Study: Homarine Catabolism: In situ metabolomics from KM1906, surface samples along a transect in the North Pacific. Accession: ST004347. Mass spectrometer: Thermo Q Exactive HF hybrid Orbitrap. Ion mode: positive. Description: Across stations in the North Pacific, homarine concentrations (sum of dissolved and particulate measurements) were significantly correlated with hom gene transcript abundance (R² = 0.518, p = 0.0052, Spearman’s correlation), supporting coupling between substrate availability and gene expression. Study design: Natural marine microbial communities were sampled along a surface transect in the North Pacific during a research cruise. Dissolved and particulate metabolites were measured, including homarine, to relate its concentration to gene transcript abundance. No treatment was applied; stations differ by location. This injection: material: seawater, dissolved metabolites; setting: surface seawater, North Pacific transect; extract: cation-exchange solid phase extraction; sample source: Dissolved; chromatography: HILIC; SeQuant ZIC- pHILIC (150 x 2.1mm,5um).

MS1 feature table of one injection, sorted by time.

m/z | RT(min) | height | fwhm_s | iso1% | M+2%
302.882 | 11.77 | 1.5e4 | 31 | - | -
319.930 | 11.77 | 1.5e4 | 15 | - | -
106.050 | 11.79 | 6.8e4 | 15 | - | -
294.973 | 11.79 | 5.1e4 | 84 | - | -
380.859 | 11.79 | 2.6e4 | 82 | - | -
150.014 | 11.79 | 2.3e4 | 18 | - | -
360.852 | 11.79 | 2.1e4 | 82 | - | -
100.040 | 11.79 | 1.9e4 | 26 | - | -
186.149 | 11.80 | 2.3e4 | 58 | - | -
220.926 | 11.80 | 2.0e4 | 53 | - | -
354.940 | 11.80 | 1.8e4 | 45 | - | -
477.869 | 11.80 | 1.8e4 | 40 | - | -
89.060 | 11.80 | 1.7e4 | 33 | - | -
230.916 | 11.80 | 1.6e4 | 33 | - | -
478.866 | 11.82 | 6.4e4 | 48 | - | -
352.909 | 11.82 | 3.1e4 | 94 | - | -
322.867 | 11.82 | 2.4e4 | 41 | - | -
227.276 | 11.82 | 1.7e4 | 11 | - | -
174.113 | 11.82 | 1.6e4 | 32 | - | -
217.004 | 11.82 | 1.5e4 | 14 | - | -
279.903 | 11.83 | 3.8e4 | 83 | - | -
375.888 | 11.83 | 2.9e4 | 48 | - | -
141.051 | 11.85 | 4.4e4 | 201 | - | -
358.877 | 11.85 | 2.7e4 | 40 | - | -
298.909 | 11.85 | 1.8e4 | 40 | - | -
278.995 | 11.86 | 2.7e4 | 38 | - | -
479.865 | 11.86 | 2.6e4 | 33 | - | -
396.395 | 11.86 | 1.5e4 | 20 | - | -
438.830 | 11.88 | 3.3e4 | 40 | - | -
120.004 | 11.88 | 2.2e4 | 19 | - | -
124.041 | 11.88 | 2.1e4 | 16 | - | -
253.946 | 11.88 | 1.9e4 | 76 | - | -
413.872 | 11.88 | 1.7e4 | 13 | - | -
480.863 | 11.88 | 1.6e4 | 37 | - | -
416.374 | 11.88 | 1.6e4 | 37 | - | -
275.928 | 11.90 | 5.5e4 | 80 | - | -
300.977 | 11.90 | 3.0e4 | 74 | - | -
230.175 | 11.90 | 1.5e4 | 9 | - | -
400.845 | 11.90 | 1.5e4 | 5 | - | -
125.038 | 11.91 | 2.8e4 | 110 | - | -
473.898 | 11.91 | 2.2e4 | 109 | - | -
121.076 | 11.91 | 1.8e4 | 37 | - | -
142.948 | 11.91 | 1.8e4 | 40 | - | -
126.066 | 11.93 | 1.8e4 | 10 | - | -
118.062 | 11.94 | 6.7e4 | 12 | - | -
60.058 | 11.94 | 5.4e4 | 73 | - | -
316.955 | 11.94 | 2.5e4 | 43 | - | -
318.896 | 11.94 | 2.2e4 | 76 | - | -
340.867 | 11.94 | 1.6e4 | 10 | - | -
149.064 | 11.96 | 1.9e4 | 11 | - | -
252.144 | 11.96 | 1.7e4 | 16 | - | -
321.914 | 11.96 | 1.6e4 | 22 | - | -
301.885 | 11.97 | 1.9e4 | 81 | - | -
294.877 | 11.97 | 1.8e4 | 46 | - | -
253.999 | 11.97 | 1.7e4 | 10 | - | -
211.097 | 11.97 | 1.6e4 | 27 | - | -
84.045 | 11.99 | 4.7e4 | 17 | - | -
201.033 | 11.99 | 2.8e4 | 16 | - | -
556.843 | 11.99 | 2.6e4 | 40 | - | -
102.055 | 11.99 | 2.0e4 | 25 | - | -
214.006 | 12.00 | 3.5e4 | 11 | - | -
552.872 | 12.00 | 3.2e4 | 48 | - | -
140.021 | 12.00 | 2.7e4 | 101 | - | -
456.883 | 12.00 | 2.5e4 | 48 | - | -
436.343 | 12.00 | 1.5e4 | 22 | - | -
214.984 | 12.00 | 1.5e4 | 7 | - | -
240.919 | 12.02 | 7.5e4 | 88 | - | -
130.050 | 12.02 | 7.1e4 | 12 | - | -
80.949 | 12.02 | 1.6e4 | 31 | - | -
192.024 | 12.04 | 5.8e4 | 13 | - | -
381.298 | 12.04 | 2.2e4 | 15 | - | -
299.943 | 12.04 | 1.8e4 | 48 | - | -
288.290 | 12.05 | 1.6e4 | 64 | - | -
153.077 | 12.07 | 1.8e4 | 198 | - | -
183.975 | 12.07 | 1.6e4 | 29 | - | -
382.877 | 12.08 | 5.7e4 | 42 | - | -
280.900 | 12.10 | 3.7e4 | 82 | - | -
475.894 | 12.10 | 2.3e4 | 46 | - | -
398.913 | 12.10 | 2.0e4 | 54 | - | -
431.883 | 12.10 | 1.5e4 | 26 | - | -
180.049 | 12.11 | 3.7e4 | 14 | - | -
457.880 | 12.11 | 2.0e4 | 50 | - | -
329.280 | 12.11 | 1.5e4 | 26 | - | -
276.928 | 12.11 | 1.5e4 | 8 | - | -
170.154 | 12.11 | 1.5e4 | 36 | - | -
120.081 | 12.11 | 1.5e4 | 7 | - | -
460.855 | 12.11 | 1.5e4 | 18 | - | -
378.863 | 12.13 | 5.8e4 | 83 | 22 | -
203.956 | 12.13 | 5.6e4 | 54 | - | -
268.894 | 12.13 | 3.4e4 | 25 | - | -
198.085 | 12.13 | 2.2e4 | 12 | - | -
277.098 | 12.15 | 3.3e4 | 38 | - | -
357.880 | 12.15 | 3.0e4 | 14 | - | -
158.067 | 12.15 | 2.7e4 | 16 | - | -
284.295 | 12.15 | 2.1e4 | 22 | - | -
574.853 | 12.15 | 2.1e4 | 27 | - | -
185.117 | 12.15 | 1.7e4 | 23 | - | -
482.837 | 12.15 | 1.7e4 | 27 | - | -
108.045 | 12.15 | 1.5e4 | 8 | - | -
315.921 | 12.16 | 5.3e4 | 44 | - | -
176.103 | 12.16 | 3.5e4 | 18 | - | -
452.882 | 12.16 | 2.4e4 | 48 | - | -
166.065 | 12.16 | 2.0e4 | 150 | - | -
159.077 | 12.16 | 1.9e4 | 18 | - | -
296.918 | 12.16 | 1.8e4 | 28 | - | -
356.280 | 12.18 | 2.0e4 | 53 | - | -
396.395 | 12.18 | 1.8e4 | 5 | - | -
206.103 | 12.18 | 1.5e4 | 20 | - | -
304.900 | 12.19 | 2.2e4 | 57 | - | -
165.068 | 12.19 | 1.6e4 | 11 | - | -
134.045 | 12.21 | 5.0e4 | 14 | - | -
251.985 | 12.21 | 2.6e4 | 37 | - | -
143.107 | 12.21 | 1.8e4 | 31 | - | -
219.098 | 12.21 | 1.5e4 | 9 | - | -
353.906 | 12.22 | 3.7e4 | 82 | - | -
227.276 | 12.22 | 1.7e4 | 19 | - | -
476.892 | 12.22 | 1.6e4 | 39 | - | -
143.011 | 12.22 | 1.5e4 | 22 | - | -
274.910 | 12.24 | 2.5e4 | 28 | - | -
199.991 | 12.24 | 1.7e4 | 8 | - | -
178.009 | 12.25 | 3.1e4 | 13 | - | -
106.972 | 12.25 | 2.1e4 | 90 | - | -
128.082 | 12.25 | 1.6e4 | 64 | - | -
139.988 | 12.25 | 1.6e4 | 21 | - | -
77.039 | 12.27 | 2.8e4 | 12 | - | -
202.934 | 12.27 | 2.4e4 | 37 | - | -
314.887 | 12.27 | 2.2e4 | 21 | - | -
89.080 | 12.27 | 2.0e4 | 42 | - | -
204.931 | 12.27 | 1.6e4 | 26 | - | -
171.960 | 12.27 | 1.5e4 | 20 | - | -
86.097 | 12.27 | 1.5e4 | 12 | - | -
186.944 | 12.29 | 2.5e4 | 43 | - | -
129.957 | 12.29 | 1.8e4 | 58 | - | -
401.888 | 12.30 | 4.5e4 | 54 | - | -
422.870 | 12.30 | 2.9e4 | 30 | - | -
304.937 | 12.30 | 1.9e4 | 18 | - | -
219.936 | 12.30 | 1.6e4 | 50 | - | -
353.936 | 12.30 | 1.6e4 | 23 | - | -
274.894 | 12.32 | 3.8e4 | 45 | - | -
136.950 | 12.32 | 3.7e4 | 44 | - | -
151.097 | 12.32 | 1.5e4 | 18 | - | -
88.022 | 12.32 | 1.5e4 | 9 | - | -
124.041 | 12.33 | 2.2e4 | 43 | - | -
139.076 | 12.35 | 1.5e4 | 4 | - | -
208.044 | 12.36 | 2.3e4 | 20 | - | -
142.038 | 12.36 | 1.7e4 | 10 | - | -
629.093 | 12.38 | 2.9e4 | 16 | - | -
505.093 | 12.38 | 2.3e4 | 9 | - | -
95.019 | 12.38 | 1.5e4 | 37 | - | -
120.973 | 12.39 | 2.2e4 | 88 | - | -
455.086 | 12.39 | 1.8e4 | 11 | - | -
416.374 | 12.39 | 1.5e4 | 22 | - | -
140.082 | 12.41 | 2.5e4 | 91 | - | -
374.138 | 12.41 | 1.8e4 | 12 | - | -
418.160 | 12.43 | 2.4e4 | 21 | - | -
417.126 | 12.43 | 2.2e4 | 16 | - | -
360.324 | 12.43 | 1.7e4 | 54 | - | -
96.056 | 12.44 | 4.9e4 | 13 | - | -
69.045 | 12.44 | 3.7e4 | 23 | - | -
545.111 | 12.44 | 3.3e4 | 15 | - | -
189.060 | 12.44 | 3.3e4 | 14 | - | -
495.116 | 12.44 | 2.9e4 | 13 | - | -
477.105 | 12.44 | 2.7e4 | 15 | - | -
109.076 | 12.44 | 2.1e4 | 49 | - | -
122.060 | 12.44 | 2.0e4 | 79 | - | -
459.095 | 12.44 | 1.9e4 | 14 | - | -
107.061 | 12.44 | 1.8e4 | 12 | - | -
102.067 | 12.44 | 1.7e4 | 104 | - | -
105.070 | 12.44 | 1.7e4 | 9 | - | -
357.099 | 12.44 | 1.6e4 | 48 | - | -
108.045 | 12.44 | 1.5e4 | 9 | - | -
400.222 | 12.46 | 5.7e4 | 13 | - | -
433.104 | 12.46 | 4.9e4 | 19 | - | -
460.125 | 12.46 | 2.9e4 | 16 | - | -
86.097 | 12.46 | 2.8e4 | 19 | - | -
89.042 | 12.46 | 2.5e4 | 14 | - | -
144.081 | 12.46 | 1.9e4 | 11 | - | -
435.105 | 12.46 | 1.9e4 | 10 | - | -
175.054 | 12.46 | 1.8e4 | 28 | - | -
179.064 | 12.46 | 1.8e4 | 31 | - | -
755.045 | 12.46 | 1.8e4 | 13 | - | -
395.119 | 12.46 | 1.6e4 | 6 | - | -
373.195 | 12.46 | 1.6e4 | 9 | - | -
250.051 | 12.47 | 4.3e4 | 118 | - | -
815.285 | 12.47 | 2.6e4 | 7 | - | -
455.124 | 12.47 | 2.3e4 | 16 | - | -
227.276 | 12.47 | 2.1e4 | 12 | - | -
99.067 | 12.47 | 1.8e4 | 58 | - | -
115.076 | 12.47 | 1.7e4 | 117 | - | -
358.202 | 12.47 | 1.6e4 | 52 | - | -
159.065 | 12.47 | 1.6e4 | 27 | - | -
340.349 | 12.47 | 1.6e4 | 52 | - | -
730.300 | 12.49 | 5.2e4 | 10 | - | -
85.052 | 12.49 | 3.9e4 | 7 | - | -
370.184 | 12.49 | 2.1e4 | 13 | - | -
97.051 | 12.49 | 1.9e4 | 8 | - | -
142.086 | 12.49 | 1.7e4 | 15 | - | -
314.147 | 12.49 | 1.6e4 | 30 | - | -
90.056 | 12.49 | 1.5e4 | 7 | - | -
249.185 | 12.49 | 1.5e4 | 15 | - | -
374.195 | 12.50 | 7.1e4 | 12 | - | -
588.234 | 12.50 | 6.3e4 | 13 | - | -
375.139 | 12.50 | 4.9e4 | 15 | - | -
726.348 | 12.50 | 4.7e4 | 11 | - | -
337.154 | 12.50 | 4.7e4 | 10 | - | -
398.125 | 12.50 | 4.3e4 | 14 | - | -
649.109 | 12.50 | 3.3e4 | 16 | - | -
77.039 | 12.50 | 3.2e4 | 15 | - | -
120.056 | 12.50 | 3.1e4 | 19 | - | -
537.145 | 12.50 | 3.0e4 | 12 | - | -
153.091 | 12.50 | 2.2e4 | 58 | - | -
106.066 | 12.50 | 2.1e4 | 54 | - | -
130.061 | 12.50 | 1.9e4 | 29 | - | -
159.022 | 12.50 | 1.9e4 | 13 | - | -
725.344 | 12.50 | 1.7e4 | 10 | - | -
183.102 | 12.50 | 1.6e4 | 47 | - | -
462.124 | 12.52 | 3.6e4 | 13 | - | -
174.113 | 12.52 | 1.6e4 | 8 | - | -
153.128 | 12.52 | 1.5e4 | 10 | - | -
202.033 | 12.53 | 4.1e4 | 13 | - | -
520.176 | 12.53 | 3.0e4 | 11 | - | -
141.074 | 12.53 | 2.1e4 | 31 | - | -
161.129 | 12.53 | 2.1e4 | 34 | - | -
139.050 | 12.53 | 2.1e4 | 32 | - | -
135.067 | 12.53 | 1.5e4 | 10 | - | -
155.118 | 12.53 | 1.4e4 | 6 | - | -
515.163 | 12.55 | 5.3e4 | 10 | - | -
392.117 | 12.55 | 2.4e4 | 11 | - | -
355.021 | 12.55 | 2.3e4 | 6 | - | -
481.121 | 12.55 | 2.0e4 | 14 | - | -
172.097 | 12.55 | 1.9e4 | 85 | - | -
176.078 | 12.55 | 1.8e4 | 11 | - | -
136.076 | 12.55 | 1.6e4 | 16 | - | -
188.128 | 12.55 | 1.6e4 | 6 | - | -
185.117 | 12.55 | 1.5e4 | 10 | - | -
329.280 | 12.55 | 1.5e4 | 9 | - | -
499.186 | 12.55 | 1.5e4 | 7 | - | -
543.163 | 12.56 | 7.0e4 | 11 | - | -
243.060 | 12.56 | 6.8e4 | 10 | - | -
311.057 | 12.56 | 6.4e4 | 9 | - | -
333.039 | 12.56 | 5.4e4 | 9 | - | -
265.041 | 12.56 | 4.2e4 | 12 | - | -
264.007 | 12.56 | 4.0e4 | 13 | - | -
224.014 | 12.56 | 4.0e4 | 12 | - | -
242.025 | 12.56 | 2.5e4 | 14 | - | -
260.056 | 12.56 | 2.4e4 | 13 | - | -
208.050 | 12.56 | 2.4e4 | 15 | - | -
204.979 | 12.56 | 2.3e4 | 14 | - | -
346.067 | 12.56 | 2.3e4 | 8 | - | -
227.082 | 12.56 | 2.2e4 | 11 | - | -
305.040 | 12.56 | 1.9e4 | 7 | - | -
687.196 | 12.56 | 1.8e4 | 7 | - | -
191.128 | 12.56 | 1.5e4 | 12 | - | -
571.152 | 12.58 | 7.3e4 | 10 | - | -
549.170 | 12.58 | 6.9e4 | 10 | - | -
544.214 | 12.58 | 3.8e4 | 10 | - | -
261.144 | 12.58 | 1.5e4 | 33 | - | -
226.048 | 12.60 | 3.1e4 | 13 | - | -
100.040 | 12.60 | 1.7e4 | 299 | - | -
120.081 | 12.60 | 1.5e4 | 13 | - | -
77.039 | 12.61 | 3.7e4 | 30 | - | -
593.133 | 12.61 | 2.7e4 | 8 | - | -
92.071 | 12.61 | 2.6e4 | 26 | - | -
174.034 | 12.61 | 2.0e4 | 11 | - | -
381.298 | 12.61 | 1.5e4 | 21 | - | -
228.998 | 12.63 | 6.4e4 | 16 | - | -
383.011 | 12.63 | 2.2e4 | 7 | - | -
212.212 | 12.63 | 2.1e4 | 69 | - | -
329.979 | 12.63 | 2.1e4 | 7 | - | -
396.395 | 12.63 | 1.8e4 | 62 | - | -
384.359 | 12.63 | 1.6e4 | 7 | - | -
229.200 | 12.63 | 1.6e4 | 23 | - | -
293.031 | 12.64 | 3.0e4 | 10 | - | -
361.029 | 12.64 | 2.6e4 | 9 | - | -
121.076 | 12.64 | 1.6e4 | 26 | - | -
172.025 | 12.66 | 3.6e4 | 13 | - | -
175.027 | 12.66 | 2.3e4 | 12 | - | -
252.004 | 12.66 | 2.1e4 | 11 | - | -
72.045 | 12.66 | 1.6e4 | 18 | - | -
194.007 | 12.66 | 1.5e4 | 7 | - | -
136.112 | 12.66 | 1.4e4 | 42 | - | -
215.989 | 12.67 | 3.2e4 | 11 | - | -
278.969 | 12.67 | 3.0e4 | 10 | - | -
273.986 | 12.67 | 2.9e4 | 8 | - | -
411.000 | 12.67 | 2.2e4 | 6 | - | -
241.004 | 12.67 | 1.5e4 | 12 | - | -
190.057 | 12.69 | 4.8e4 | 11 | - | -
236.039 | 12.69 | 2.1e4 | 12 | - | -
178.123 | 12.69 | 1.6e4 | 7 | - | -
389.018 | 12.69 | 1.6e4 | 7 | - | -
258.021 | 12.70 | 3.2e4 | 12 | - | -
334.090 | 12.70 | 1.8e4 | 31 | - | -
412.942 | 12.70 | 1.8e4 | 7 | - | -
416.847 | 12.72 | 2.6e4 | 42 | - | -
232.969 | 12.72 | 2.4e4 | 10 | - | -
280.003 | 12.72 | 1.7e4 | 8 | - | -
218.991 | 12.72 | 1.6e4 | 9 | - | -
249.185 | 12.72 | 1.5e4 | 19 | - | -
124.041 | 12.74 | 1.9e4 | 18 | - | -
318.897 | 12.74 | 1.6e4 | 20 | - | -
96.958 | 12.75 | 7.7e4 | 96 | - | -
186.953 | 12.75 | 1.5e4 | 13 | - | -
316.955 | 12.77 | 2.2e4 | 34 | - | -
375.888 | 12.78 | 2.0e4 | 49 | - | -
574.854 | 12.78 | 1.7e4 | 10 | - | -
98.061 | 12.80 | 1.9e4 | 25 | - | -
212.056 | 12.80 | 1.8e4 | 10 | - | -
299.943 | 12.80 | 1.7e4 | 67 | - | -
66.035 | 12.80 | 1.6e4 | 68 | - | -
209.154 | 12.80 | 1.5e4 | 23 | - | -
188.128 | 12.80 | 1.5e4 | 12 | - | -
274.894 | 12.81 | 2.9e4 | 75 | - | -
140.107 | 12.81 | 1.5e4 | 37 | - | -
150.092 | 12.81 | 1.4e4 | 16 | - | -
438.830 | 12.83 | 2.0e4 | 17 | - | -
275.928 | 12.84 | 4.1e4 | 45 | - | -
268.894 | 12.84 | 3.7e4 | 73 | - | -
502.881 | 12.84 | 1.8e4 | 7 | - | -
294.877 | 12.84 | 1.6e4 | 10 | - | -
315.921 | 12.86 | 3.7e4 | 53 | - | -
106.972 | 12.86 | 2.0e4 | 98 | - | -
360.852 | 12.86 | 1.8e4 | 48 | - | -
179.011 | 12.86 | 1.7e4 | 26 | - | -
462.147 | 12.86 | 1.5e4 | 7 | - | -
140.959 | 12.88 | 7.2e4 | 73 | - | -
358.877 | 12.89 | 1.9e4 | 48 | - | -
202.144 | 12.89 | 1.5e4 | 15 | - | -
158.118 | 12.91 | 1.7e4 | 25 | - | -
378.863 | 12.94 | 4.3e4 | 37 | - | -
170.154 | 12.94 | 1.6e4 | 41 | - | -
296.918 | 12.95 | 2.2e4 | 68 | - | -
111.040 | 12.95 | 1.6e4 | 9 | - | -
469.939 | 12.97 | 4.3e4 | 102 | 32 | -
280.900 | 12.97 | 3.4e4 | 46 | - | -
279.903 | 12.97 | 3.0e4 | 33 | - | -
353.906 | 12.97 | 2.3e4 | 59 | - | -
477.869 | 12.97 | 1.7e4 | 69 | - | -
620.780 | 12.97 | 1.6e4 | 8 | - | -
462.147 | 12.97 | 1.6e4 | 10 | - | -
124.041 | 12.97 | 1.5e4 | 14 | - | -
278.995 | 12.99 | 1.7e4 | 46 | - | -
208.935 | 12.99 | 1.7e4 | 28 | - | -
322.867 | 12.99 | 1.6e4 | 48 | - | -
252.145 | 12.99 | 1.6e4 | 39 | - | -
364.867 | 12.99 | 1.5e4 | 14 | - | -
356.881 | 13.00 | 7.3e4 | 72 | 26 | -
274.910 | 13.00 | 2.9e4 | 46 | - | -
212.033 | 13.00 | 1.6e4 | 25 | - | -
313.984 | 13.03 | 1.7e4 | 23 | - | -
77.039 | 13.05 | 2.8e4 | 6 | - | -
480.861 | 13.05 | 1.7e4 | 67 | - | -
402.885 | 13.06 | 3.8e4 | 72 | - | -
122.007 | 13.06 | 3.6e4 | 98 | - | -
178.123 | 13.06 | 1.7e4 | 66 | - | -
340.349 | 13.06 | 1.5e4 | 55 | - | -
240.919 | 13.08 | 6.1e4 | 70 | - | -
203.956 | 13.08 | 6.1e4 | 82 | - | -
401.887 | 13.08 | 5.3e4 | 79 | - | -
479.864 | 13.08 | 2.5e4 | 71 | - | -
556.843 | 13.08 | 2.0e4 | 56 | - | -
416.374 | 13.08 | 1.9e4 | 22 | - | -
574.854 | 13.08 | 1.8e4 | 8 | - | -
202.144 | 13.08 | 1.8e4 | 20 | - | -
227.271 | 13.08 | 1.7e4 | 49 | - | -
212.936 | 13.08 | 1.5e4 | 33 | - | -
186.944 | 13.10 | 3.0e4 | 69 | - | -
452.881 | 13.10 | 2.3e4 | 13 | - | -
300.977 | 13.10 | 2.2e4 | 45 | - | -
315.987 | 13.10 | 2.0e4 | 13 | - | -
107.061 | 13.10 | 1.6e4 | 16 | - | -
304.937 | 13.10 | 1.5e4 | 26 | - | -
473.898 | 13.11 | 2.3e4 | 84 | - | -
274.960 | 13.11 | 2.2e4 | 13 | - | -
440.907 | 13.11 | 2.1e4 | 38 | - | -
383.877 | 13.11 | 1.7e4 | 31 | - | -
460.855 | 13.11 | 1.6e4 | 63 | - | -
111.117 | 13.11 | 1.5e4 | 11 | - | -
60.058 | 13.13 | 4.2e4 | 26 | - | -
109.065 | 13.13 | 1.6e4 | 45 | - | -
78.956 | 13.14 | 4.1e4 | 81 | - | -
129.957 | 13.14 | 1.9e4 | 83 | - | -
380.859 | 13.16 | 1.8e4 | 50 | - | -
178.993 | 13.16 | 1.6e4 | 15 | - | -
116.082 | 13.16 | 1.5e4 | 42 | - | -
76.076 | 13.20 | 1.7e4 | 23 | - | -
108.045 | 13.20 | 1.6e4 | 16 | - | -
151.097 | 13.22 | 1.9e4 | 38 | - | -
121.076 | 13.22 | 1.5e4 | 7 | - | -
256.166 | 13.22 | 1.5e4 | 32 | - | -
139.988 | 13.22 | 1.5e4 | 33 | - | -
71.050 | 13.24 | 1.6e4 | 66 | - | -
96.053 | 13.24 | 1.5e4 | 32 | - | -
357.099 | 13.25 | 2.0e4 | 41 | - | -
476.891 | 13.25 | 1.7e4 | 89 | - | -
175.054 | 13.25 | 1.7e4 | 51 | - | -
193.095 | 13.25 | 1.6e4 | 42 | - | -
129.091 | 13.25 | 1.5e4 | 7 | - | -
478.866 | 13.27 | 6.5e4 | 76 | - | -
251.985 | 13.27 | 1.9e4 | 38 | - | -
211.097 | 13.27 | 1.6e4 | 38 | - | -
